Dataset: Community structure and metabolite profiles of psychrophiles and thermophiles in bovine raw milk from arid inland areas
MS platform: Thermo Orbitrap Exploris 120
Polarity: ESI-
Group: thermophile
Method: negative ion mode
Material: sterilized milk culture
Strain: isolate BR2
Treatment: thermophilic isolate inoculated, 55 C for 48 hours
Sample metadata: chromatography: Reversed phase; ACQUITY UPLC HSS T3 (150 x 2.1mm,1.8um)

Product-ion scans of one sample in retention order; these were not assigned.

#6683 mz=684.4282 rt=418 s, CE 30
- 639.6150 = 7
- 638.6111 = 89
- 620.5999 = 10
- 602.5895 = 26
- 506.3242 = 34
- 505.3220 = 33
- 394.3700 = 87
- 382.3701 = 100
- 380.3547 = 14
- 364.3590 = 12
- 339.3273 = 43
- 338.3439 = 22
- 267.2337 = 60
- 255.2338 = 14

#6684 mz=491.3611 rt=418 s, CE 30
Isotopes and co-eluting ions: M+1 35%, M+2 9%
- 436.2639 = 9
- 435.2632 = 100
- 434.2684 = 47
- 433.2602 = 11
- 85.9125 = 7
- 57.9062 = 7

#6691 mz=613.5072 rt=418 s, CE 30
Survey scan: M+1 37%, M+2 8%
- 568.5334 = 7
- 477.2654 = 12
- 463.0089 = 8
- 410.2080 = 13
- 409.2032 = 100
- 390.9667 = 24
- 389.9699 = 6
- 388.9682 = 9
- 381.2080 = 38
- 348.9199 = 12
- 347.9218 = 5
- 346.9204 = 5
- 281.2496 = 26
- 273.0778 = 8

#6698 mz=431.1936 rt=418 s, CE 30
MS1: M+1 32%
- 431.1946 = 100
- 414.1834 = 2
- 413.1823 = 13
- 397.0266 = 2
- 341.0752 = 5
- 299.0271 = 3
- 178.9117 = 20
- 177.9037 = 8
- 162.9168 = 15

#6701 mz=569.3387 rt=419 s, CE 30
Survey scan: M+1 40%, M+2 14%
- 523.3328 = 4
- 505.3222 = 3
- 392.2375 = 13
- 391.2351 = 100

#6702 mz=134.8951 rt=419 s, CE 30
- 134.9391 = 1
- 134.8952 = 100
- 134.8680 = 4
- 134.0477 = 1

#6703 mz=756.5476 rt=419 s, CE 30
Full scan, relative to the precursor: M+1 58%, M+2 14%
- 625.2574 = 3
- 423.4229 = 5
- 340.3315 = 4
- 339.3280 = 10
- 281.2494 = 5
- 279.2338 = 9
- 152.9960 = 5
- 117.9291 = 3
- 116.9289 = 100
- 99.9263 = 3

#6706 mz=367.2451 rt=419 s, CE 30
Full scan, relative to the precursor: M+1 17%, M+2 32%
- 323.2973 = 100
- 298.1219 = 58
- 215.0839 = 58
- 54.9117 = 53

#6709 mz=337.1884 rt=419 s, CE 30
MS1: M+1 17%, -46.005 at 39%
- 291.1832 = 100
- 158.3848 = 47
- 134.7266 = 47
- 91.5587 = 56
- 86.8399 = 54

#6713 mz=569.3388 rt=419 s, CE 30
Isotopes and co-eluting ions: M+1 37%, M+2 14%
- 525.3329 = 6
- 524.3341 = 5
- 507.3230 = 3
- 506.3259 = 3
- 394.2361 = 6
- 393.2352 = 83
- 392.2377 = 100
- 391.2355 = 65

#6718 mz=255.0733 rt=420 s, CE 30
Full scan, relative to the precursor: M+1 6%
- 234.2095 = 89
- 137.9911 = 93
- 101.9397 = 85
- 91.0799 = 93
- 60.9533 = 100

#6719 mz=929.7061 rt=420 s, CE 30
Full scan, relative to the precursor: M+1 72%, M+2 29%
- 117.9293 = 6
- 116.9290 = 100
- 114.9349 = 2
- 99.9259 = 6

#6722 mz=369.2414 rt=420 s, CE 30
- 323.3342 = 100
- 323.1555 = 40
- 168.9908 = 56
- 73.9263 = 22

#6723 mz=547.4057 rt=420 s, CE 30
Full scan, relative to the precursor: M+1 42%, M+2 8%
- 547.4058 = 100
- 529.1723 = 1
- 512.1702 = 1
- 511.1701 = 4
- 467.4468 = 5
- 242.9043 = 1
- 96.9605 = 14
- 66.0960 = 1

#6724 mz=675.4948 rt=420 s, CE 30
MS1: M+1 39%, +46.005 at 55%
- 437.2689 = 6
- 419.2555 = 9
- 284.2683 = 7
- 283.2650 = 100
- 282.2527 = 26
- 281.2498 = 22
- 256.2366 = 25
- 255.2337 = 79
- 253.2184 = 5
- 241.2177 = 15
- 152.9962 = 72
- 110.9856 = 43
- 96.9703 = 5
- 78.9593 = 40

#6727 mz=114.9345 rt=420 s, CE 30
- 114.9345 = 100
- 97.9318 = 3

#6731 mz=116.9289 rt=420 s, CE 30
- 116.9290 = 100
- 99.9262 = 2

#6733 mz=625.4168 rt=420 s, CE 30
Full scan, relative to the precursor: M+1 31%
- 625.4161 = 100
- 580.5254 = 1
- 567.2463 = 1
- 517.3022 = 1
- 246.7606 = 1
- 116.9288 = 1

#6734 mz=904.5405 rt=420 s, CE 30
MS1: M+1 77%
- 117.9289 = 6
- 116.9290 = 100
- 99.9261 = 5

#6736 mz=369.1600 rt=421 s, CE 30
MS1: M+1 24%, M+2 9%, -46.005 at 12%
- 346.1084 = 24
- 323.3782 = 21
- 323.3318 = 99
- 323.1547 = 79
- 168.9902 = 100
- 83.9134 = 21
- 65.0415 = 19
- 51.0389 = 20

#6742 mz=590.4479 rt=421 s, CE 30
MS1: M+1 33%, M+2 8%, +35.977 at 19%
- 590.4476 = 100
- 65.6067 = 4

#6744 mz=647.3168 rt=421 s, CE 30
- 629.5239 = 9
- 628.5257 = 19
- 583.2997 = 8
- 469.2134 = 19
- 461.0098 = 4
- 409.2368 = 6
- 391.2269 = 9
- 388.9683 = 13
- 346.9215 = 7
- 256.2369 = 5
- 255.2338 = 100
- 241.2176 = 3
- 152.9963 = 30
- 78.9593 = 11

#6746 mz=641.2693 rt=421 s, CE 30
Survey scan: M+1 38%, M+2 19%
- 508.3234 = 7
- 507.3227 = 4
- 506.3242 = 8
- 505.3228 = 47
- 471.2114 = 6
- 470.2144 = 5
- 464.2756 = 5
- 463.2754 = 53
- 384.3790 = 6
- 383.3732 = 6
- 268.2371 = 4
- 267.2334 = 4
- 117.9290 = 4
- 116.9290 = 100

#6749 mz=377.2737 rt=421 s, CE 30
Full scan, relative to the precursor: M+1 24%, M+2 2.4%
- 357.7841 = 61
- 283.2677 = 100
- 280.0595 = 63
- 84.0668 = 67
- 71.0702 = 71

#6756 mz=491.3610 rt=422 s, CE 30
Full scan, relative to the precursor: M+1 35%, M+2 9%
- 445.3560 = 3
- 434.2674 = 11
- 433.2648 = 100
- 395.3928 = 3
- 331.2698 = 3

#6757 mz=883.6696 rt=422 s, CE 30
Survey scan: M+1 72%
- 823.6723 = 12
- 820.5838 = 8
- 819.5974 = 23
- 706.5031 = 21
- 705.5010 = 100
- 625.2576 = 13
- 583.2122 = 7
- 533.2219 = 8
- 333.2822 = 8
- 332.2693 = 6
- 331.2654 = 9
- 283.2654 = 10
- 279.2340 = 11
- 116.9290 = 13

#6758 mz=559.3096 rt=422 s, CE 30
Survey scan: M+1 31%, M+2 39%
- 391.2334 = 100
- 255.7925 = 18
- 227.2018 = 32

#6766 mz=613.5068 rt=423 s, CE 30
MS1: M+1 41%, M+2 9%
- 568.5358 = 9
- 477.2648 = 8
- 463.0077 = 7
- 410.2088 = 14
- 409.2033 = 100
- 390.9672 = 23
- 389.9701 = 6
- 388.9686 = 10
- 382.2128 = 4
- 381.2080 = 41
- 348.9196 = 11
- 346.9214 = 4
- 281.2498 = 25
- 273.0769 = 8

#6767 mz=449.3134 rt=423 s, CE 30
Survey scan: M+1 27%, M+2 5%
- 391.2183 = 100
- 316.7087 = 19
- 271.0329 = 51
- 269.0332 = 25

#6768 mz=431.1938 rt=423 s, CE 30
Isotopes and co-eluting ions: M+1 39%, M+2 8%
- 431.1946 = 100
- 413.1817 = 11
- 341.0742 = 3
- 205.9350 = 2
- 178.9117 = 25
- 177.9042 = 11
- 162.9169 = 12
- 160.9014 = 3

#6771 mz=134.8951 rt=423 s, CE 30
- 134.9394 = 1
- 134.9220 = 1
- 134.8952 = 100
- 134.8681 = 4
- 134.0481 = 1

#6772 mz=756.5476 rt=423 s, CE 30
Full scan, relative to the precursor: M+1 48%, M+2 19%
- 625.2535 = 3
- 423.4225 = 4
- 340.3308 = 3
- 339.3279 = 6
- 281.2498 = 3
- 279.2339 = 6
- 152.9961 = 3
- 117.9292 = 4
- 116.9289 = 100
- 99.9260 = 3

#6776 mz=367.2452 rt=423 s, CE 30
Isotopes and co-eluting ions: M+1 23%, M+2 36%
- 323.2926 = 100
- 234.0122 = 67
- 169.1274 = 65
- 112.0421 = 61
- 78.0035 = 60

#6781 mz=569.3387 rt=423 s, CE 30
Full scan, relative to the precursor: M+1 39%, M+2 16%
- 523.3325 = 5
- 505.3232 = 3
- 392.2377 = 13
- 391.2353 = 100

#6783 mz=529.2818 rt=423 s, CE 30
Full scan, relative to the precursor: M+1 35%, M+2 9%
- 512.1749 = 23
- 511.1710 = 100
- 393.2349 = 44
- 392.2380 = 50
- 391.2375 = 28
- 116.9298 = 13

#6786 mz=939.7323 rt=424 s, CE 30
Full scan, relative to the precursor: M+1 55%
- 614.2263 = 7
- 543.2111 = 13
- 542.2120 = 13
- 541.2115 = 10
- 528.1887 = 12
- 299.2600 = 8
- 281.2508 = 8
- 280.2400 = 6
- 279.2339 = 12
- 255.2346 = 11
- 253.2178 = 6
- 241.2178 = 10
- 117.9296 = 15
- 116.9290 = 100

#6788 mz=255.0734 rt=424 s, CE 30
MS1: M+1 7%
- 224.3443 = 85
- 153.3005 = 86
- 127.0326 = 77
- 113.5523 = 80
- 79.4902 = 85
- 50.4797 = 100

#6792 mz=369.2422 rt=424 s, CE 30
- 369.2456 = 100
- 337.2198 = 6
- 323.3330 = 10
- 323.1574 = 5
- 262.1853 = 3
- 210.8878 = 4
- 193.1241 = 29
- 168.9900 = 9
- 163.1138 = 28
- 124.9197 = 3

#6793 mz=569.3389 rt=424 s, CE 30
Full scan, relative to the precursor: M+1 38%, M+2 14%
- 525.3354 = 5
- 524.3370 = 5
- 507.3243 = 4
- 506.3259 = 2
- 394.2346 = 6
- 393.2357 = 81
- 392.2375 = 100
- 391.2353 = 61

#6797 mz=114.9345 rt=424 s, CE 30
- 114.9346 = 100
- 97.9315 = 2

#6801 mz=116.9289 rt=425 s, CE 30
- 116.9290 = 100
- 99.9262 = 2

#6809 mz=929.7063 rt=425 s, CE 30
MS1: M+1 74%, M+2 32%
- 255.2345 = 2
- 117.9291 = 5
- 116.9290 = 100
- 114.9343 = 4
- 99.9262 = 4
- 96.9605 = 2

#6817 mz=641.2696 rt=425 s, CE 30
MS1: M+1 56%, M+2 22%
- 508.3267 = 6
- 507.3251 = 3
- 506.3241 = 5
- 505.3210 = 37
- 471.2124 = 5
- 470.2158 = 4
- 464.2747 = 3
- 463.2755 = 43
- 396.3778 = 4
- 384.3773 = 4
- 383.3750 = 5
- 267.2343 = 3
- 117.9295 = 4
- 116.9289 = 100

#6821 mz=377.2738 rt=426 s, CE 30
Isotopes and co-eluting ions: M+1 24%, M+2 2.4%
- 295.8389 = 100
- 244.5255 = 77
- 207.7060 = 95
- 172.2688 = 87
- 118.7921 = 85
- 111.5416 = 89
- 83.4569 = 82
- 65.4694 = 79

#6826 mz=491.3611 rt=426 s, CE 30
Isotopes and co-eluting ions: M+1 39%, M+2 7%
- 445.3582 = 3
- 434.2669 = 13
- 433.2647 = 100

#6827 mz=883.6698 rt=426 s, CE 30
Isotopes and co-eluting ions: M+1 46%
- 823.6741 = 11
- 820.5878 = 8
- 819.5823 = 23
- 706.5060 = 22
- 705.5015 = 100
- 705.3547 = 7
- 625.2567 = 19
- 583.2075 = 7
- 533.2230 = 7
- 518.1995 = 7
- 331.2660 = 8
- 283.2644 = 11
- 279.2344 = 10
- 116.9291 = 9

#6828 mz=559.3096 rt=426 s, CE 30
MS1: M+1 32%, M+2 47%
- 392.2374 = 18
- 391.2334 = 100
- 227.2016 = 39

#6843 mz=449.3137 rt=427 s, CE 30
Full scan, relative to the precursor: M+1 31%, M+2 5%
- 396.1458 = 10
- 392.2208 = 13
- 391.2172 = 100
- 271.0340 = 29
- 225.0083 = 12

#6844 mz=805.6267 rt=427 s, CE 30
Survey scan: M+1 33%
- 759.6221 = 5
- 741.6118 = 3
- 628.5260 = 19
- 627.5230 = 100
- 503.0531 = 2
- 283.2642 = 4
- 282.2528 = 23
- 281.2495 = 45
- 256.2373 = 6
- 255.2339 = 23
- 253.2180 = 2

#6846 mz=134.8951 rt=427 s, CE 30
- 134.9395 = 1
- 134.9220 = 1
- 134.8952 = 100
- 134.8680 = 4

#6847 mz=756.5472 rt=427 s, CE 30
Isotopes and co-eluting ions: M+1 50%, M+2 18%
- 625.2562 = 3
- 423.4207 = 3
- 340.3313 = 2
- 339.3272 = 5
- 281.2495 = 2
- 279.2333 = 4
- 117.9288 = 4
- 116.9289 = 100
- 99.9261 = 3

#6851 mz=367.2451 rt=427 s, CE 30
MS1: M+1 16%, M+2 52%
- 323.2997 = 100
- 248.9788 = 93
- 72.0577 = 97

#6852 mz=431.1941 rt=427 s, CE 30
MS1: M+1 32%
- 431.1942 = 100
- 414.1820 = 2
- 413.1843 = 15
- 307.9604 = 2
- 205.9360 = 3
- 179.9173 = 2
- 178.9116 = 29
- 177.9033 = 8
- 162.9170 = 13

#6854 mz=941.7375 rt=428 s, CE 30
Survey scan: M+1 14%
- 744.2142 = 9
- 317.6558 = 8
- 281.2494 = 17
- 255.2343 = 12
- 145.8450 = 10
- 143.0603 = 9
- 117.9289 = 10
- 116.9292 = 100
- 99.9261 = 14

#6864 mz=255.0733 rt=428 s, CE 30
- 183.7465 = 85
- 105.5336 = 83
- 85.7556 = 98
- 72.9984 = 99
- 70.7733 = 92
- 68.6079 = 95
- 67.5849 = 90
- 65.1431 = 100

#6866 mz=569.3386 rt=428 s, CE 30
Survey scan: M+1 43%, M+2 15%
- 523.3331 = 5
- 505.3213 = 3
- 392.2375 = 12
- 391.2350 = 100

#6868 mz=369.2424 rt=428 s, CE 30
- 369.2462 = 100
- 323.3326 = 24
- 323.1532 = 15
- 301.8004 = 7
- 193.1246 = 26
- 168.9896 = 24
- 163.1137 = 41
- 99.9384 = 8

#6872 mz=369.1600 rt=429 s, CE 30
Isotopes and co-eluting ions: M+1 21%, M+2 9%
- 323.3340 = 100
- 323.1557 = 37
- 222.7759 = 24
- 209.0667 = 31
- 193.1245 = 59
- 168.9908 = 71
- 163.1140 = 72
- 137.9000 = 23

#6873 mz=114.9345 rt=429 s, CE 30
- 114.9346 = 100
- 97.9317 = 2

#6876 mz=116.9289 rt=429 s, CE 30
- 116.9290 = 100
- 99.9261 = 2

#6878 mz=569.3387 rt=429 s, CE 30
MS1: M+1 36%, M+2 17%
- 525.3345 = 7
- 524.3359 = 3
- 507.3245 = 5
- 506.3252 = 4
- 394.2356 = 6
- 393.2358 = 88
- 392.2378 = 100
- 391.2352 = 68
- 391.1694 = 3
- 239.2023 = 5

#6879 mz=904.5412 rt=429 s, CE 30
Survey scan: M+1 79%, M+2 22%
- 117.9292 = 6
- 116.9290 = 100
- 99.9261 = 5

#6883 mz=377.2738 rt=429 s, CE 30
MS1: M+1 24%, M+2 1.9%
- 333.9472 = 100
- 205.5488 = 91

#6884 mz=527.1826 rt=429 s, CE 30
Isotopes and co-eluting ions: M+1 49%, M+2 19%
- 481.2879 = 8
- 465.2549 = 5
- 463.2788 = 5
- 410.0647 = 2
- 395.2385 = 2
- 394.2371 = 10
- 393.2368 = 4
- 392.2375 = 14
- 391.2353 = 100
- 391.1692 = 2
- 116.9292 = 17
- 61.9888 = 2

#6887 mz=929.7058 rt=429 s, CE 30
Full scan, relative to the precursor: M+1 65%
- 645.5345 = 3
- 117.9289 = 6
- 116.9290 = 100
- 114.9345 = 3
- 99.9261 = 6
- 96.9606 = 2

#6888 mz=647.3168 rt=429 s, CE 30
- 629.5266 = 13
- 628.5264 = 23
- 583.3006 = 12
- 470.2136 = 3
- 469.2137 = 21
- 461.0108 = 4
- 409.2371 = 6
- 391.2274 = 9
- 388.9684 = 10
- 346.9236 = 7
- 255.2338 = 100
- 152.9964 = 32
- 96.9699 = 3
- 78.9594 = 12

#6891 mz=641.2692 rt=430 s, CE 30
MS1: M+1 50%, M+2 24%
- 508.3243 = 5
- 506.3252 = 5
- 505.3227 = 33
- 471.2141 = 5
- 470.2162 = 3
- 464.2778 = 5
- 463.2748 = 35
- 395.3737 = 4
- 384.3766 = 4
- 383.3741 = 6
- 382.3681 = 3
- 117.9294 = 6
- 116.9289 = 100
- 99.9263 = 3

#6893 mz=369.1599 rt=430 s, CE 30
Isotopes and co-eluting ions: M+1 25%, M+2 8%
- 324.3401 = 21
- 323.3347 = 40
- 323.1573 = 31
- 313.0113 = 20
- 261.7143 = 20
- 193.1242 = 61
- 164.1158 = 20
- 163.1126 = 100
- 158.1890 = 20
- 124.0573 = 19
- 76.9366 = 23
- 65.8973 = 18

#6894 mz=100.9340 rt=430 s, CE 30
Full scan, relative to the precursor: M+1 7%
- 100.9340 = 100
- 73.0298 = 4

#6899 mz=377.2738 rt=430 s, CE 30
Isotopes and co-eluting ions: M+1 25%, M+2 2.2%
- 333.2312 = 92
- 283.2622 = 100
- 124.6820 = 82
- 117.2437 = 72
- 86.5418 = 84
- 71.7659 = 71
- 67.2870 = 73
- 66.2062 = 76
- 53.0209 = 77

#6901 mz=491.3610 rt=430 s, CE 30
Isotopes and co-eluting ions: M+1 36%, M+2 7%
- 445.3564 = 3
- 434.2671 = 11
- 433.2648 = 100

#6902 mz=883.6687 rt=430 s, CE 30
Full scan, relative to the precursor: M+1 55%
- 823.6730 = 7
- 820.6078 = 7
- 819.5911 = 24
- 715.1353 = 5
- 713.1321 = 7
- 706.5073 = 25
- 705.5007 = 100
- 625.2579 = 16
- 583.2141 = 8
- 533.2193 = 4
- 283.2665 = 7
- 279.2331 = 11
- 196.8965 = 4
- 116.9292 = 12

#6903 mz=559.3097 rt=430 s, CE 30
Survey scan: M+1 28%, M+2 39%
- 482.8362 = 15
- 391.2343 = 100
- 227.2033 = 26
- 187.9033 = 15
- 171.8928 = 13
- 114.9140 = 13
- 104.0871 = 12
- 77.0286 = 12
- 76.0726 = 13

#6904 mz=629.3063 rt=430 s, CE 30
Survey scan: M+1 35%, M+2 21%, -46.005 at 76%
- 584.3019 = 18
- 583.2997 = 100
- 583.1768 = 2
- 575.1878 = 4
- 462.0986 = 9
- 461.0993 = 50
- 297.2463 = 3
- 296.2679 = 5
- 295.2659 = 6

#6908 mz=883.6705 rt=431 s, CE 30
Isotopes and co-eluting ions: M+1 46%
- 823.6711 = 7
- 820.5899 = 8
- 819.5872 = 29
- 715.1354 = 6
- 706.5010 = 26
- 705.5006 = 100
- 625.2563 = 14
- 583.2100 = 11
- 533.2227 = 6
- 518.1990 = 8
- 332.2699 = 6
- 283.2659 = 6
- 279.2340 = 7
- 116.9289 = 15

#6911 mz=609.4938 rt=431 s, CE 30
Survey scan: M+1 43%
- 278.2216 = 8
- 277.2181 = 100
- 116.9290 = 2

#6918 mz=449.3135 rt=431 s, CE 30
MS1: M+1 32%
- 437.0787 = 4
- 419.2531 = 6
- 405.2341 = 7
- 393.1982 = 6
- 392.2209 = 11
- 391.2181 = 100
- 271.0328 = 12
- 266.1352 = 4
- 125.0773 = 4
- 119.0914 = 4
- 103.8706 = 4
- 64.0406 = 4
- 57.9603 = 5

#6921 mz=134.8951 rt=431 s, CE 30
- 134.9397 = 1
- 134.9219 = 1
- 134.9166 = 1
- 134.8952 = 100
- 134.8682 = 4

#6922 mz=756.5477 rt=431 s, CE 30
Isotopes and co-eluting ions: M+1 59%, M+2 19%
- 625.2553 = 2
- 423.4224 = 3
- 339.3280 = 4
- 281.2498 = 2
- 279.2341 = 3
- 152.9965 = 2
- 117.9290 = 4
- 116.9290 = 100
- 99.9259 = 3

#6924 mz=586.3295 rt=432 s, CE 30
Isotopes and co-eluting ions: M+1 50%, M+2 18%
- 541.2521 = 13
- 491.0160 = 3
- 310.7197 = 3
- 255.2354 = 8
- 159.0862 = 10
- 153.9572 = 3
- 153.0983 = 3
- 120.9314 = 3
- 106.0732 = 3
- 80.0323 = 3
- 61.9886 = 100

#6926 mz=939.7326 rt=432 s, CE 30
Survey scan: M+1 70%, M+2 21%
- 543.2034 = 17
- 542.2111 = 17
- 541.2014 = 8
- 529.1870 = 5
- 528.1904 = 12
- 511.1686 = 7
- 299.2595 = 9
- 281.2472 = 5
- 279.2350 = 12
- 255.2333 = 9
- 117.9293 = 12
- 116.9290 = 100
- 100.9339 = 5
- 99.9261 = 7

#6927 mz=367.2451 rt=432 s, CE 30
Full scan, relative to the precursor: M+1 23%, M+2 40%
- 339.3100 = 89
- 169.5950 = 88
- 115.1918 = 100
- 109.2892 = 88
- 87.4626 = 98
- 75.6814 = 87
- 64.0684 = 84

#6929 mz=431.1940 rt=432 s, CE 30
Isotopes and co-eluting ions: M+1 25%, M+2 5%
- 431.1950 = 100
- 413.1859 = 15
- 269.1556 = 2
- 205.9357 = 2
- 187.9250 = 2
- 179.9166 = 2
- 178.9117 = 28
- 177.9040 = 8
- 162.9168 = 13
- 160.9017 = 3
- 100.9340 = 3

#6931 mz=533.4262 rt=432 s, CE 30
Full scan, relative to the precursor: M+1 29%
- 533.4260 = 100
- 401.0421 = 1
- 262.8256 = 1
- 261.8187 = 1
- 246.8301 = 1
- 245.8319 = 1
- 201.0411 = 1
- 96.9604 = 2

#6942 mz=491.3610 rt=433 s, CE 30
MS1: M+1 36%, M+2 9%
- 436.2663 = 12
- 435.2650 = 100
- 434.2671 = 45
- 306.8322 = 7
- 283.2655 = 7
- 280.0642 = 6
- 225.0095 = 14
- 98.9359 = 5

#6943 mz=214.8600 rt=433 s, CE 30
- 214.8600 = 86
- 197.8572 = 100
- 150.0033 = 3
- 134.0073 = 9
- 120.9762 = 3
- 116.9290 = 21
- 114.9345 = 20

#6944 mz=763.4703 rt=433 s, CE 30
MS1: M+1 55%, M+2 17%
- 630.5243 = 7
- 628.5277 = 6
- 627.5231 = 34
- 585.3021 = 12
- 584.3011 = 4
- 297.2797 = 4
- 283.2648 = 7
- 281.2507 = 5
- 270.2531 = 6
- 269.2504 = 14
- 255.2339 = 14
- 202.1009 = 5
- 116.9290 = 100
- 99.9263 = 4

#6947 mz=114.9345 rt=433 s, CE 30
- 114.9345 = 100
- 97.9318 = 2

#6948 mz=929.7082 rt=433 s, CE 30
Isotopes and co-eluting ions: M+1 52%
- 117.9294 = 6
- 116.9290 = 100
- 114.9346 = 3
- 99.9262 = 5
- 96.9605 = 2

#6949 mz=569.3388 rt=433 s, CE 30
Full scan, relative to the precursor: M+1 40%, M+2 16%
- 525.3364 = 5
- 524.3361 = 4
- 507.3243 = 4
- 394.2400 = 6
- 393.2357 = 78
- 392.2379 = 100
- 391.3009 = 2
- 391.2356 = 65
- 239.2033 = 6

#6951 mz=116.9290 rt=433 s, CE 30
- 116.9290 = 100
- 99.9261 = 2
